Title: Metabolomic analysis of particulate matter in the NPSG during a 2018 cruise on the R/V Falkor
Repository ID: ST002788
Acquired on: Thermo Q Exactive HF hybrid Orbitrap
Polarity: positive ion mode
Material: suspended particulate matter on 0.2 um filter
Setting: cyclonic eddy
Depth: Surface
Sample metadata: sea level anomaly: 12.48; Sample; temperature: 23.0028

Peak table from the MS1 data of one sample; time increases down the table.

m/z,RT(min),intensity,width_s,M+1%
253.105,10.04,4.7e4,27,-
327.142,10.04,4.6e4,6,-
224.128,10.04,4.5e4,40,-
141.139,10.04,4.3e4,61,-
207.102,10.04,4.3e4,49,-
346.186,10.04,4.1e4,27,-
251.164,10.04,4.1e4,36,-
180.087,10.04,4.0e4,8,-
325.164,10.04,3.8e4,10,-
192.102,10.04,3.8e4,7,-
354.212,10.04,3.6e4,10,-
282.118,10.05,2.6e5,13,-
204.123,10.05,2.0e5,39,-
376.142,10.05,1.9e5,11,-
290.160,10.05,1.8e5,429,-
262.165,10.05,1.7e5,207,-
322.186,10.05,1.5e5,97,-
292.175,10.05,1.5e5,207,-
380.228,10.05,1.4e5,197,-
157.086,10.05,1.3e5,526,-
185.081,10.05,1.3e5,346,-
276.144,10.05,1.2e5,214,-
371.187,10.05,1.1e5,13,-
276.181,10.05,1.1e5,198,-
373.094,10.05,1.1e5,55,-
234.077,10.05,1.0e5,26,-
127.039,10.05,1.0e5,17,-
260.149,10.05,9.6e4,422,-
285.030,10.05,9.0e4,50,-
271.154,10.05,8.5e4,344,-
337.153,10.05,8.0e4,10,-
174.113,10.05,7.9e4,201,-
102.046,10.05,7.9e4,13,-
151.070,10.05,7.9e4,13,-
382.244,10.05,7.7e4,64,-
232.154,10.05,7.7e4,474,-
294.191,10.05,7.2e4,194,-
408.223,10.05,6.6e4,207,-
210.160,10.05,6.4e4,472,-
228.123,10.05,6.2e4,281,-
143.070,10.05,5.9e4,211,-
348.238,10.05,5.8e4,20,-
182.165,10.05,4.9e4,101,-
196.097,10.05,4.5e4,103,-
227.091,10.05,4.4e4,76,-
297.132,10.05,4.3e4,20,-
390.212,10.05,4.2e4,46,-
244.118,10.05,4.0e4,45,-
173.117,10.05,3.6e4,18,-
334.186,10.07,2.3e5,430,22
194.118,10.07,1.4e5,618,-
348.202,10.07,1.0e5,203,-
96.081,10.07,1.0e5,210,-
97.029,10.07,9.9e4,18,-
89.042,10.07,6.6e4,12,-
406.244,10.07,5.2e4,201,-
241.004,10.07,4.9e4,26,-
228.159,10.07,3.8e4,48,-
186.113,10.08,8.2e4,437,-
151.087,10.08,7.4e4,387,-
352.233,10.08,7.1e4,192,-
325.113,10.08,6.2e4,11,-
195.138,10.10,1.4e5,467,-
324.202,10.10,1.2e5,195,-
151.123,10.10,7.1e4,365,-
316.212,10.10,6.3e4,215,-
133.059,10.10,5.6e4,9,-
226.108,10.10,5.1e4,31,-
275.149,10.10,4.8e4,7,-
143.107,10.10,4.4e4,42,-
438.270,10.10,4.2e4,23,-
434.239,10.10,4.2e4,7,-
396.223,10.10,4.1e4,17,-
422.275,10.10,3.8e4,16,-
173.081,10.12,6.3e4,212,-
294.155,10.12,5.8e4,200,-
149.060,10.12,4.7e4,77,-
87.056,10.12,3.9e4,19,-
216.123,10.13,9.0e4,28,-
302.160,10.13,6.3e4,213,-
308.207,10.13,6.3e4,48,-
168.044,10.13,5.7e4,62,-
227.212,10.13,5.0e4,198,-
75.100,10.13,4.4e4,9,-
236.149,10.13,4.4e4,16,-
376.197,10.13,4.3e4,14,-
337.205,10.13,4.3e4,47,-
184.181,10.15,5.4e4,138,-
133.061,10.15,4.4e4,22,-
168.066,10.16,2.7e5,446,-
234.134,10.16,1.6e5,202,-
135.117,10.16,6.7e4,423,-
172.116,10.16,4.0e4,20,-
184.105,10.16,3.9e4,22,-
158.154,10.18,7.3e4,602,-
189.076,10.18,7.0e4,54,-
420.259,10.18,6.1e4,96,-
338.217,10.18,5.8e4,196,-
207.138,10.18,4.6e4,18,-
360.201,10.18,4.3e4,195,-
271.116,10.19,5.8e4,128,-
148.106,10.19,5.6e4,127,-
354.051,10.19,4.8e4,19,-
228.131,10.19,4.2e4,29,-
280.139,10.19,3.8e4,9,-
338.181,10.19,3.2e4,9,-
105.074,10.21,5.9e4,23,-
99.081,10.22,1.2e5,550,-
264.181,10.22,4.6e4,52,-
341.158,10.22,4.5e4,25,-
100.087,10.22,4.3e4,21,-
69.034,10.22,4.1e4,7,-
83.086,10.22,3.6e4,35,-
122.105,10.24,3.7e4,8,-
87.045,10.25,1.4e5,13,-
346.222,10.25,6.6e4,196,-
258.134,10.25,6.3e4,387,-
153.127,10.25,4.7e4,92,-
259.118,10.25,4.7e4,23,-
343.174,10.25,4.3e4,50,-
168.946,10.25,3.9e4,36,-
159.117,10.25,3.7e4,14,-
313.144,10.25,3.7e4,10,-
404.228,10.25,3.5e4,6,-
86.061,10.27,2.0e5,24,-
125.096,10.27,1.9e5,519,-
230.139,10.27,7.8e4,346,-
320.170,10.27,7.5e4,203,-
163.075,10.27,5.6e4,508,-
242.139,10.27,5.3e4,221,-
187.144,10.27,4.5e4,90,-
226.108,10.27,4.4e4,31,-
226.144,10.27,4.1e4,8,-
192.102,10.27,4.0e4,34,-
187.945,10.27,3.8e4,20,-
137.133,10.27,3.7e4,11,-
246.134,10.28,5.5e4,187,-
316.176,10.28,5.3e4,221,-
253.180,10.28,4.2e4,184,-
267.121,10.28,4.1e4,19,-
318.155,10.28,3.9e4,20,-
232.191,10.28,3.6e4,25,-
161.133,10.28,3.3e4,12,-
153.091,10.30,2.6e5,529,-
153.055,10.30,1.3e5,329,-
232.118,10.30,6.0e4,64,-
128.071,10.30,5.3e4,487,-
390.249,10.30,5.0e4,58,-
149.133,10.30,4.6e4,201,-
152.047,10.30,3.8e4,22,-
272.185,10.30,3.7e4,19,-
127.076,10.32,1.9e5,586,-
182.045,10.32,1.4e5,98,-
364.233,10.32,1.2e5,157,-
394.244,10.32,6.2e4,169,-
185.154,10.32,4.9e4,89,-
198.149,10.32,4.5e4,61,-
335.190,10.32,4.5e4,12,-
97.040,10.32,4.2e4,23,-
136.076,10.32,4.2e4,40,-
450.270,10.32,4.2e4,25,-
158.165,10.32,4.1e4,78,-
173.117,10.32,4.0e4,41,-
311.147,10.32,3.9e4,7,-
182.024,10.32,3.7e4,5,-
234.918,10.32,3.6e4,6,-
313.996,10.32,3.5e4,8,-
188.092,10.32,3.3e4,15,-
175.112,10.33,4.3e4,146,-
331.175,10.33,3.8e4,14,-
96.089,10.33,3.7e4,21,-
106.066,10.33,3.7e4,15,-
294.952,10.33,3.6e4,7,-
130.134,10.35,4.0e4,21,-
222.149,10.35,3.5e4,20,-
327.142,10.35,3.4e4,12,-
241.154,10.36,5.1e4,203,-
83.050,10.36,5.0e4,214,-
178.963,10.38,4.3e4,39,-
118.062,10.39,1.9e5,13,-
274.201,10.39,3.6e4,20,-
111.069,10.41,3.6e4,10,-
145.061,10.41,3.0e4,6,-
236.149,10.42,3.5e4,11,-
106.050,10.44,1.6e5,16,-
152.082,10.44,3.0e4,23,-
76.040,10.45,2.5e5,16,-
180.062,10.47,6.3e4,12,-
177.994,10.49,6.5e4,12,-
338.181,10.49,3.5e4,13,-
88.113,10.50,9.1e4,231,-
234.918,10.50,3.9e4,16,-
197.081,10.50,3.3e4,7,-
266.123,10.52,4.6e4,23,-
275.149,10.52,3.6e4,17,-
183.113,10.52,3.1e4,8,-
121.973,10.53,3.4e4,7,-
105.074,10.58,3.1e4,4,-
223.987,10.60,3.4e4,8,-
346.186,10.61,3.4e4,17,-
